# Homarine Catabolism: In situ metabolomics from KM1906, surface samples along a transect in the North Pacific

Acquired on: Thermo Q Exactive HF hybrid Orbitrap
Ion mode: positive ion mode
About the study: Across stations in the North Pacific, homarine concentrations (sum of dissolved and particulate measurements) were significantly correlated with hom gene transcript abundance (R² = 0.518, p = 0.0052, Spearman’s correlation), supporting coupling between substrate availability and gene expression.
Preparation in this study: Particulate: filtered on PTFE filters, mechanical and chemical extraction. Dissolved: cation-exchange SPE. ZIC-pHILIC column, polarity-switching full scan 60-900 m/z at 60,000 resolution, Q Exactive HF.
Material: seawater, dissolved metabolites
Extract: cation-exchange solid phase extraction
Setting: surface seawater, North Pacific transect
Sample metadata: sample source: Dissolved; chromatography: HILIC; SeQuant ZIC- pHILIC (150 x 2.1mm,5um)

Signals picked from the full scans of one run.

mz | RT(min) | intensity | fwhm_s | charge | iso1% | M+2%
154.050 | 8.74 | 1.0e5 | 28 | - | - | -
212.074 | 8.74 | 8.6e4 | 33 | - | - | -
180.984 | 8.74 | 8.1e4 | 17 | - | - | -
218.936 | 8.74 | 6.6e4 | 38 | - | - | -
338.870 | 8.74 | 2.5e4 | 32 | - | - | -
279.903 | 8.74 | 1.9e4 | 14 | - | - | -
250.128 | 8.74 | 1.9e4 | 10 | - | - | -
99.092 | 8.74 | 1.7e4 | 15 | - | - | -
227.212 | 8.74 | 1.6e4 | 22 | - | - | -
194.102 | 8.76 | 2.8e4 | 24 | - | - | -
200.968 | 8.76 | 2.1e4 | 26 | - | - | -
395.053 | 8.76 | 1.8e4 | 17 | - | - | -
487.144 | 8.76 | 1.6e4 | 12 | - | - | -
208.169 | 8.76 | 1.6e4 | 5 | - | - | -
127.050 | 8.78 | 9.3e4 | 17 | - | - | -
300.885 | 8.78 | 3.4e4 | 27 | - | - | -
229.082 | 8.78 | 2.9e4 | 21 | - | - | -
130.050 | 8.78 | 1.9e4 | 10 | - | - | -
228.123 | 8.78 | 1.6e4 | 17 | - | - | -
316.188 | 8.79 | 2.9e4 | 28 | - | - | -
140.082 | 8.79 | 2.1e4 | 17 | - | - | -
153.077 | 8.79 | 1.6e4 | 13 | - | - | -
356.880 | 8.81 | 7.1e4 | 32 | 1 | 29 | -
378.862 | 8.81 | 2.6e4 | 12 | - | - | -
402.884 | 8.81 | 2.3e4 | 14 | - | - | -
234.918 | 8.81 | 2.0e4 | 17 | - | - | -
174.076 | 8.81 | 1.8e4 | 19 | - | - | -
152.128 | 8.81 | 1.7e4 | 21 | - | - | -
141.983 | 8.81 | 1.6e4 | 13 | - | - | -
200.070 | 8.82 | 4.1e4 | 20 | - | - | -
353.936 | 8.82 | 2.5e4 | 22 | - | - | -
128.107 | 8.82 | 2.5e4 | 69 | - | - | -
352.909 | 8.82 | 2.4e4 | 43 | - | - | -
475.893 | 8.82 | 1.6e4 | 19 | - | - | -
128.143 | 8.82 | 1.6e4 | 30 | - | - | -
574.853 | 8.82 | 1.6e4 | 7 | - | - | -
278.903 | 8.84 | 1.1e5 | 38 | - | - | -
161.092 | 8.84 | 6.6e4 | 18 | - | - | -
208.934 | 8.84 | 3.7e4 | 89 | - | - | -
142.004 | 8.84 | 2.1e4 | 32 | - | - | -
98.090 | 8.84 | 2.0e4 | 12 | - | - | -
100.040 | 8.85 | 5.1e4 | 22 | - | - | -
118.050 | 8.85 | 3.3e4 | 18 | - | - | -
397.915 | 8.85 | 2.3e4 | 21 | - | - | -
360.180 | 8.85 | 2.0e4 | 12 | - | - | -
392.960 | 8.85 | 1.7e4 | 7 | - | - | -
130.123 | 8.85 | 1.6e4 | 19 | - | - | -
235.041 | 8.87 | 2.6e4 | 17 | - | - | -
289.248 | 8.88 | 1.8e4 | 8 | - | - | -
135.017 | 8.88 | 1.6e4 | 7 | - | - | -
195.000 | 8.90 | 5.4e4 | 15 | - | - | -
143.107 | 8.90 | 2.4e4 | 43 | - | - | -
216.951 | 8.90 | 1.8e4 | 11 | - | - | -
183.102 | 8.90 | 1.7e4 | 23 | - | - | -
168.065 | 8.91 | 2.2e4 | 22 | - | - | -
68.050 | 8.91 | 1.7e4 | 17 | - | - | -
224.128 | 8.93 | 5.7e4 | 20 | - | - | -
228.159 | 8.93 | 1.8e4 | 24 | - | - | -
198.149 | 8.93 | 1.8e4 | 32 | - | - | -
155.118 | 8.93 | 1.7e4 | 8 | - | - | -
235.080 | 8.95 | 6.2e4 | 56 | - | - | -
156.149 | 8.95 | 2.2e4 | 29 | - | - | -
255.021 | 8.95 | 2.1e4 | 20 | - | - | -
447.347 | 8.95 | 1.6e4 | 7 | - | - | -
140.959 | 8.96 | 5.9e4 | 12 | - | - | -
276.895 | 8.96 | 1.8e4 | 9 | - | - | -
123.067 | 8.96 | 1.6e4 | 8 | - | - | -
178.107 | 8.98 | 5.4e4 | 23 | - | - | -
157.086 | 8.98 | 1.6e4 | 10 | - | - | -
71.050 | 8.99 | 1.9e4 | 60 | - | - | -
213.060 | 9.01 | 7.8e4 | 21 | - | - | -
256.118 | 9.01 | 2.3e4 | 17 | - | - | -
292.035 | 9.03 | 1.2e5 | 37 | - | - | -
349.994 | 9.03 | 4.8e4 | 34 | - | - | -
148.034 | 9.03 | 4.5e4 | 35 | - | - | -
294.032 | 9.03 | 4.3e4 | 37 | - | - | -
409.950 | 9.03 | 2.2e4 | 30 | - | - | -
356.279 | 9.03 | 2.1e4 | 59 | - | - | -
262.144 | 9.03 | 2.0e4 | 8 | - | - | -
632.811 | 9.03 | 2.0e4 | 8 | - | - | -
232.060 | 9.03 | 1.9e4 | 14 | - | - | -
261.144 | 9.03 | 1.9e4 | 12 | - | - | -
117.139 | 9.03 | 1.7e4 | 8 | - | - | -
135.080 | 9.03 | 1.6e4 | 7 | - | - | -
244.118 | 9.04 | 5.8e4 | 47 | - | - | -
366.051 | 9.04 | 3.9e4 | 19 | - | - | -
96.922 | 9.04 | 3.3e4 | 14 | - | - | -
456.883 | 9.04 | 2.8e4 | 12 | - | - | -
292.060 | 9.04 | 2.7e4 | 18 | - | - | -
411.109 | 9.04 | 1.9e4 | 15 | - | - | -
125.082 | 9.04 | 1.9e4 | 47 | - | - | -
680.480 | 9.04 | 1.8e4 | 17 | - | - | -
185.154 | 9.04 | 1.8e4 | 8 | - | - | -
206.140 | 9.06 | 3.9e4 | 142 | - | - | -
173.092 | 9.06 | 2.2e4 | 18 | - | - | -
234.133 | 9.06 | 2.0e4 | 54 | - | - | -
198.128 | 9.06 | 1.6e4 | 23 | - | - | -
265.177 | 9.07 | 9.1e4 | 77 | - | - | -
418.153 | 9.07 | 3.9e4 | 13 | - | - | -
111.081 | 9.07 | 1.8e4 | 6 | - | - | -
204.123 | 9.07 | 1.7e4 | 12 | - | - | -
226.107 | 9.09 | 4.7e4 | 45 | - | - | -
167.078 | 9.09 | 3.1e4 | 15 | - | - | -
237.936 | 9.09 | 2.4e4 | 16 | - | - | -
188.128 | 9.09 | 2.1e4 | 22 | - | - | -
220.030 | 9.09 | 2.1e4 | 17 | - | - | -
196.097 | 9.09 | 1.9e4 | 17 | - | - | -
289.176 | 9.09 | 1.8e4 | 57 | - | - | -
130.065 | 9.09 | 1.7e4 | 22 | - | - | -
219.941 | 9.09 | 1.7e4 | 22 | - | - | -
127.074 | 9.10 | 5.0e4 | 4 | - | - | -
244.060 | 9.10 | 3.0e4 | 23 | - | - | -
270.148 | 9.10 | 1.9e4 | 8 | - | - | -
198.112 | 9.10 | 1.9e4 | 29 | - | - | -
117.102 | 9.10 | 1.7e4 | 11 | - | - | -
248.163 | 9.10 | 1.6e4 | 31 | - | - | -
184.060 | 9.12 | 2.8e4 | 22 | - | - | -
739.101 | 9.12 | 2.8e4 | 12 | - | - | -
144.077 | 9.12 | 2.4e4 | 31 | - | - | -
726.972 | 9.12 | 2.3e4 | 13 | - | - | -
251.985 | 9.12 | 2.0e4 | 65 | - | - | -
191.999 | 9.12 | 1.9e4 | 16 | - | - | -
246.099 | 9.12 | 1.9e4 | 9 | - | - | -
193.134 | 9.12 | 1.7e4 | 37 | - | - | -
338.050 | 9.13 | 2.9e4 | 10 | - | - | -
202.107 | 9.13 | 2.8e4 | 20 | - | - | -
741.098 | 9.13 | 2.6e4 | 13 | - | - | -
372.089 | 9.13 | 2.2e4 | 14 | - | - | -
148.039 | 9.13 | 2.2e4 | 23 | - | - | -
163.039 | 9.13 | 2.0e4 | 9 | - | - | -
748.050 | 9.13 | 1.8e4 | 15 | - | - | -
76.103 | 9.15 | 9.7e4 | 16 | - | - | -
373.095 | 9.15 | 8.0e4 | 19 | - | - | -
112.040 | 9.15 | 6.4e4 | 16 | - | - | -
120.096 | 9.15 | 4.5e4 | 15 | - | - | -
98.985 | 9.15 | 3.9e4 | 33 | - | - | -
198.011 | 9.15 | 3.2e4 | 27 | - | - | -
446.054 | 9.15 | 3.0e4 | 10 | - | - | -
720.980 | 9.15 | 3.0e4 | 17 | - | - | -
124.112 | 9.15 | 3.0e4 | 23 | - | - | -
743.095 | 9.15 | 2.6e4 | 13 | - | - | -
75.097 | 9.15 | 2.5e4 | 16 | - | - | -
196.080 | 9.15 | 2.0e4 | 37 | - | - | -
170.117 | 9.15 | 1.8e4 | 19 | - | - | -
71.069 | 9.15 | 1.8e4 | 8 | - | - | -
263.952 | 9.15 | 1.7e4 | 20 | - | - | -
345.002 | 9.15 | 1.7e4 | 13 | - | - | -
97.017 | 9.16 | 1.1e5 | 24 | - | - | -
257.153 | 9.16 | 7.1e4 | 25 | - | - | -
182.081 | 9.16 | 6.2e4 | 16 | - | - | -
714.028 | 9.16 | 4.0e4 | 14 | - | - | -
147.076 | 9.16 | 3.5e4 | 19 | - | - | -
724.013 | 9.16 | 2.3e4 | 12 | - | - | -
554.057 | 9.16 | 2.1e4 | 6 | - | - | -
340.047 | 9.16 | 1.9e4 | 12 | - | - | -
139.075 | 9.16 | 1.9e4 | 43 | - | - | -
115.076 | 9.16 | 1.9e4 | 46 | - | - | -
721.054 | 9.16 | 1.6e4 | 11 | - | - | -
717.061 | 9.18 | 9.7e4 | 12 | - | - | -
709.073 | 9.18 | 9.3e4 | 12 | - | - | -
716.025 | 9.18 | 7.8e4 | 15 | - | - | -
719.057 | 9.18 | 5.5e4 | 12 | - | - | -
201.092 | 9.18 | 3.9e4 | 15 | - | - | -
145.097 | 9.18 | 2.5e4 | 22 | - | - | -
552.060 | 9.18 | 2.1e4 | 8 | - | - | -
318.939 | 9.18 | 2.1e4 | 15 | - | - | -
746.053 | 9.18 | 2.0e4 | 14 | - | - | -
336.053 | 9.18 | 1.9e4 | 9 | - | - | -
313.983 | 9.18 | 1.8e4 | 7 | - | - | -
154.086 | 9.18 | 1.6e4 | 44 | - | - | -
212.164 | 9.18 | 1.6e4 | 36 | - | - | -
156.984 | 9.20 | 3.0e4 | 26 | - | - | -
343.006 | 9.20 | 2.6e4 | 15 | - | - | -
707.075 | 9.20 | 2.3e4 | 9 | - | - | -
718.022 | 9.21 | 8.2e4 | 15 | - | - | -
171.138 | 9.21 | 3.2e4 | 165 | - | - | -
722.977 | 9.21 | 3.1e4 | 14 | - | - | -
520.355 | 9.21 | 3.0e4 | 20 | - | - | -
256.821 | 9.21 | 2.7e4 | 28 | - | - | -
718.984 | 9.21 | 2.0e4 | 13 | - | - | -
207.040 | 9.21 | 1.8e4 | 13 | - | - | -
73.040 | 9.21 | 1.6e4 | 8 | - | - | -
720.020 | 9.23 | 8.5e4 | 14 | - | - | -
722.016 | 9.23 | 5.3e4 | 14 | - | - | -
124.039 | 9.23 | 2.7e4 | 28 | - | - | -
136.076 | 9.23 | 2.7e4 | 33 | - | - | -
378.905 | 9.23 | 2.3e4 | 20 | - | - | -
216.123 | 9.23 | 1.6e4 | 18 | - | - | -
126.053 | 9.24 | 3.4e4 | 23 | - | - | -
130.050 | 9.24 | 2.1e4 | 18 | - | - | -
149.034 | 9.24 | 1.8e4 | 7 | - | - | -
149.128 | 9.24 | 1.6e4 | 12 | - | - | -
143.081 | 9.26 | 4.0e4 | 32 | - | - | -
234.185 | 9.26 | 3.8e4 | 48 | - | - | -
724.975 | 9.26 | 3.2e4 | 17 | - | - | -
144.065 | 9.26 | 1.9e4 | 12 | - | - | -
174.993 | 9.27 | 3.4e4 | 22 | - | - | -
205.993 | 9.27 | 2.3e4 | 28 | - | - | -
84.081 | 9.27 | 2.0e4 | 15 | - | - | -
121.975 | 9.29 | 2.6e4 | 26 | - | - | -
